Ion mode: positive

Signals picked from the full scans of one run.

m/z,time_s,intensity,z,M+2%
100.927,1150,1.1e1,-,-
128.948,1150,4.6e1,-,-
184.981,1151,1.0e1,-,-
118.939,1153,3.2e1,-,-
143.959,1154,3.4e1,-,-
159.963,1155,1.4e1,-,-
262.858,1156,1.0e1,-,-
145.932,1157,4.3e1,-,-
186.953,1157,3.8e1,-,-
107.948,1158,2.0e1,-,-
163.941,1158,1.9e1,-,-
275.880,1158,1.1e1,-,-
145.928,1160,4.8e1,-,-
142.962,1161,1.6e1,-,-
163.093,1162,1.1e1,-,-
107.953,1162,1.4e1,-,-
163.935,1163,1.3e1,-,-
135.947,1164,2.7e1,-,-
145.929,1165,4.3e1,-,-
